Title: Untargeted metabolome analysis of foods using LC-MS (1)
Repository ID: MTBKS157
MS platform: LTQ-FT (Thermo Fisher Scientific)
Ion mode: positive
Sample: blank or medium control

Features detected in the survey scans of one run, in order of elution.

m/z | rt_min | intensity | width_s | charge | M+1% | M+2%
424.947 | 89.66 | 3.2e3 | 52 | - | - | -
364.269 | 89.66 | 2.9e3 | 10 | - | - | -
613.801 | 89.70 | 5.7e3 | 9 | - | - | -
1104.812 | 89.70 | 2.4e3 | 24 | - | - | -
328.274 | 89.77 | 3.1e3 | 25 | - | - | -
364.269 | 89.77 | 2.8e3 | 23 | - | - | -
198.185 | 89.77 | 2.6e3 | 173 | - | - | -
613.813 | 89.81 | 2.7e3 | 20 | - | - | -
424.936 | 89.81 | 2.3e3 | 15 | - | - | -
789.144 | 89.84 | 3.8e3 | 10 | - | - | -
552.405 | 89.84 | 3.2e3 | 12 | - | - | -
788.466 | 89.84 | 3.2e3 | 10 | - | - | -
283.263 | 89.91 | 4.6e3 | 15 | 1 | 22 | -
422.257 | 89.91 | 2.5e3 | 56 | - | - | -
789.173 | 89.95 | 4.5e3 | 55 | - | - | -
552.429 | 89.95 | 4.4e3 | 21 | - | - | -
394.592 | 89.95 | 3.7e3 | 19 | - | - | -
333.263 | 89.95 | 3.0e3 | 21 | - | - | -
249.206 | 89.98 | 3.1e3 | 34 | - | - | -
535.838 | 90.02 | 2.8e3 | 13 | - | - | -
920.697 | 90.05 | 2.5e3 | 36 | - | - | -
424.943 | 90.09 | 3.3e3 | 10 | - | - | -
427.291 | 90.09 | 2.7e3 | 40 | - | - | -
333.263 | 90.12 | 3.7e3 | 15 | 1 | 25 | -
394.594 | 90.12 | 2.4e3 | 32 | - | - | -
522.249 | 90.16 | 3.0e3 | 21 | - | - | -
536.264 | 90.16 | 2.5e3 | 17 | 1 | 33 | -
472.257 | 90.19 | 3.7e3 | 72 | - | - | -
613.791 | 90.23 | 4.7e3 | 6 | - | - | -
279.232 | 90.23 | 2.7e3 | 31 | - | - | -
345.282 | 90.26 | 3.6e3 | 72 | - | - | -
346.295 | 90.26 | 3.5e3 | 40 | - | - | -
364.269 | 90.30 | 3.5e3 | 17 | - | - | -
333.263 | 90.30 | 3.4e3 | 8 | - | - | -
373.240 | 90.33 | 3.6e3 | 55 | - | - | -
730.453 | 90.33 | 2.8e3 | 21 | 1 | 55 | -
342.254 | 90.33 | 2.7e3 | 32 | - | - | -
445.223 | 90.33 | 2.6e3 | 222 | - | - | -
313.237 | 90.37 | 2.4e3 | 30 | - | - | -
789.191 | 90.40 | 4.7e3 | 6 | - | - | -
552.438 | 90.40 | 4.2e3 | 15 | - | - | -
424.956 | 90.40 | 3.9e3 | 13 | - | - | -
512.272 | 90.40 | 3.0e3 | 11 | - | - | -
283.263 | 90.47 | 4.2e3 | 40 | - | - | -
613.772 | 90.47 | 3.0e3 | 8 | - | - | -
279.232 | 90.47 | 2.7e3 | 17 | - | - | -
427.291 | 90.47 | 2.3e3 | 19 | - | - | -
589.464 | 90.51 | 4.3e3 | 21 | 1 | 41 | -
364.269 | 90.51 | 3.5e3 | 13 | - | - | -
454.247 | 90.51 | 3.5e3 | 176 | - | - | -
277.180 | 90.54 | 4.3e3 | 17 | 1 | 26 | -
552.406 | 90.54 | 3.2e3 | 27 | - | - | -
424.929 | 90.54 | 2.7e3 | 25 | - | - | -
394.578 | 90.54 | 2.5e3 | 19 | - | - | -
249.206 | 90.58 | 2.9e3 | 34 | - | - | -
686.426 | 90.58 | 2.6e3 | 44 | 1 | 54 | -
613.779 | 90.65 | 3.3e3 | 25 | - | - | -
357.245 | 90.65 | 2.4e3 | 40 | - | - | -
364.269 | 90.72 | 3.3e3 | 60 | - | - | -
424.932 | 90.72 | 2.3e3 | 21 | - | - | -
613.813 | 90.76 | 4.9e3 | 17 | - | - | -
342.254 | 90.76 | 2.5e3 | 27 | - | - | -
314.269 | 90.79 | 3.0e3 | 65 | - | - | -
311.222 | 90.79 | 2.8e3 | 36 | - | - | -
613.796 | 90.82 | 5.1e3 | 27 | - | - | -
454.283 | 90.82 | 3.4e3 | 146 | - | - | -
1380.975 | 90.82 | 2.9e3 | 17 | - | - | -
281.247 | 90.86 | 3.8e3 | 80 | - | - | -
690.503 | 90.89 | 5.4e3 | 29 | - | - | -
427.291 | 90.89 | 2.5e3 | 53 | - | - | -
611.358 | 90.93 | 4.5e3 | 38 | - | - | -
920.672 | 90.93 | 2.4e3 | 17 | - | - | -
279.232 | 90.96 | 2.6e3 | 25 | - | - | -
613.823 | 91.00 | 3.5e3 | 15 | - | - | -
314.269 | 91.00 | 2.9e3 | 45 | - | - | -
376.288 | 91.04 | 2.6e3 | 83 | - | - | -
249.206 | 91.04 | 2.5e3 | 9 | - | - | -
424.933 | 91.07 | 3.1e3 | 28 | - | - | -
535.838 | 91.11 | 3.0e3 | 11 | - | - | -
313.237 | 91.11 | 2.4e3 | 97 | - | - | -
613.770 | 91.14 | 4.9e3 | 17 | - | - | -
424.922 | 91.14 | 2.7e3 | 11 | - | - | -
789.136 | 91.18 | 3.8e3 | 13 | - | - | -
298.246 | 91.18 | 3.2e3 | 19 | - | - | -
346.295 | 91.18 | 2.7e3 | 106 | - | - | -
342.254 | 91.18 | 2.7e3 | 30 | - | - | -
690.504 | 91.25 | 5.9e3 | 19 | - | - | -
613.784 | 91.25 | 5.8e3 | 19 | - | - | -
552.400 | 91.25 | 3.8e3 | 15 | - | - | -
394.575 | 91.25 | 3.0e3 | 15 | - | - | -
424.928 | 91.25 | 3.0e3 | 9 | - | - | -
460.340 | 91.25 | 2.6e3 | 28 | - | - | -
281.247 | 91.28 | 3.8e3 | 13 | - | - | -
345.282 | 91.32 | 4.0e3 | 75 | - | - | -
373.240 | 91.32 | 3.4e3 | 41 | - | - | -
613.822 | 91.36 | 3.3e3 | 11 | - | - | -
311.221 | 91.36 | 2.7e3 | 24 | - | - | -
567.331 | 91.36 | 2.3e3 | 49 | 1 | 44 | -
613.812 | 91.39 | 4.3e3 | 37 | - | - | -
249.206 | 91.39 | 2.8e3 | 30 | - | - | -
